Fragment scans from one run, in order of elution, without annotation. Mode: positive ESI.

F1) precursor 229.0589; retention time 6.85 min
#MZ | I(rel)
185.099 | 24.4
229.059 | 100.0

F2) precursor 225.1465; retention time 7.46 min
#MZ | I(rel)
84.960 | 2.4
101.950 | 8.9
119.961 | 5.1
128.016 | 2.3
137.971 | 4.5
141.959 | 3.0
159.969 | 2.6
160.987 | 10.8
191.228 | 2.6
225.146 | 100.0

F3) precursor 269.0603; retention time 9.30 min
#MZ | I(rel)
103.039 | 6.4
167.081 | 13.6
181.097 | 12.1
209.093 | 2.0
228.033 | 7.2
246.044 | 100.0
264.054 | 30.9

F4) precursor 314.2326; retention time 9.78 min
#MZ | I(rel)
126.923 | 44.6
183.842 | 41.2
205.160 | 43.9
273.146 | 100.0
314.231 | 89.3

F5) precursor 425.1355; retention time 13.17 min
#MZ | I(rel)
90.977 | 29.0
92.003 | 3.4
220.935 | 27.0
288.922 | 5.8
425.136 | 100.0

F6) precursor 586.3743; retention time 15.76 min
#MZ | I(rel)
144.102 | 3.3
163.060 | 2.1
175.149 | 2.2
199.170 | 2.6
201.128 | 3.4
249.164 | 3.5
250.172 | 12.1
265.159 | 2.2
267.174 | 100.0
319.204 | 2.3
371.274 | 12.7
389.284 | 7.7

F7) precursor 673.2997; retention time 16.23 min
#MZ | I(rel)
142.939 | 100.0
443.523 | 5.8
553.351 | 83.7
673.304 | 43.9

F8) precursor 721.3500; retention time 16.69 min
#MZ | I(rel)
142.938 | 7.1
203.053 | 100.0
204.018 | 6.6
598.132 | 5.7
623.394 | 20.0
641.406 | 72.3

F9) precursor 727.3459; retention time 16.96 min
#MZ | I(rel)
142.939 | 100.0
164.009 | 5.9
200.777 | 4.9
203.053 | 82.5
500.283 | 4.9
607.393 | 10.2
727.346 | 81.4

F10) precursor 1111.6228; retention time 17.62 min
#MZ | I(rel)
81.070 | 2.4
95.086 | 2.7
107.085 | 2.8
109.101 | 2.3
123.117 | 5.0
195.117 | 2.4
211.148 | 2.0
249.164 | 2.1
267.210 | 4.8
277.194 | 2.7
309.257 | 18.6
321.258 | 2.4
335.274 | 3.5
401.321 | 2.8
419.332 | 3.8
437.342 | 11.7
517.299 | 100.0

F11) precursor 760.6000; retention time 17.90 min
#MZ | I(rel)
81.070 | 2.3
86.097 | 10.9
95.086 | 2.6
125.000 | 5.8
184.073 | 100.0
575.503 | 10.4

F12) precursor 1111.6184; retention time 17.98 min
#MZ | I(rel)
95.086 | 3.4
107.086 | 3.2
123.117 | 5.2
267.211 | 4.8
275.180 | 2.7
309.257 | 18.9
335.273 | 4.0
401.320 | 3.8
419.331 | 5.4
437.341 | 10.8
517.298 | 100.0

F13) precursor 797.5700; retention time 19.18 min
#MZ | I(rel)
86.097 | 4.7
125.000 | 4.2
137.107 | 14.9
155.118 | 3.8
184.073 | 52.4
185.077 | 6.7
235.084 | 100.0
797.576 | 5.9

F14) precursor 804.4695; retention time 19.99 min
#MZ | I(rel)
121.040 | 3.6
124.937 | 23.5
142.948 | 19.4
184.073 | 4.2
229.982 | 3.3
241.760 | 3.1
277.856 | 3.1
419.304 | 3.0
437.203 | 33.9
461.204 | 74.0
709.049 | 4.1
717.445 | 100.0
804.482 | 18.6

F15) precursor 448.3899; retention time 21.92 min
#MZ | I(rel)
125.060 | 4.2
136.052 | 8.1
139.075 | 16.6
140.079 | 4.0
153.055 | 20.5
163.076 | 2.0
167.070 | 37.9
168.078 | 100.0
177.091 | 4.1
181.086 | 2.3
448.391 | 98.8

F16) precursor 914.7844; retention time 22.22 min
#MZ | I(rel)
79.054 | 22.1
81.070 | 77.5
83.086 | 29.3
93.070 | 36.7
95.086 | 77.2
97.101 | 20.0
105.070 | 9.7
107.086 | 25.0
109.101 | 46.9
119.086 | 10.1
121.102 | 40.9
123.117 | 10.6
133.102 | 7.6
135.117 | 18.2
137.133 | 6.9
147.117 | 12.2
149.133 | 18.9
159.117 | 7.2
161.133 | 8.4
166.159 | 6.8
168.174 | 11.2
180.138 | 6.8
279.232 | 10.5
599.502 | 42.8
601.520 | 82.1
615.500 | 48.6
617.516 | 100.0
914.788 | 60.1

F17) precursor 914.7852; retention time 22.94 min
#MZ | I(rel)
79.054 | 33.5
81.070 | 100.0
83.086 | 34.8
93.070 | 48.7
95.086 | 98.0
97.101 | 16.6
105.070 | 10.9
107.086 | 34.7
109.101 | 46.9
119.086 | 11.9
121.101 | 47.1
123.117 | 27.9
135.117 | 41.2
145.101 | 10.5
147.117 | 13.6
149.133 | 9.7
161.132 | 9.6
163.148 | 25.6
168.175 | 11.7
243.211 | 10.4
337.274 | 14.1
597.488 | 25.7
599.505 | 93.7
601.520 | 80.0
603.532 | 9.6
615.498 | 51.8
617.513 | 64.9
914.776 | 70.7

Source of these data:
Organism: Fusarium culmorum
Mass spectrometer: Q-Exactive
Preparation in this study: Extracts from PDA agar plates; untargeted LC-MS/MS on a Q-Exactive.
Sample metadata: medium: PDA agar; treatment: monoculture
Title: Fusarium - Serratia Interaction
Tags: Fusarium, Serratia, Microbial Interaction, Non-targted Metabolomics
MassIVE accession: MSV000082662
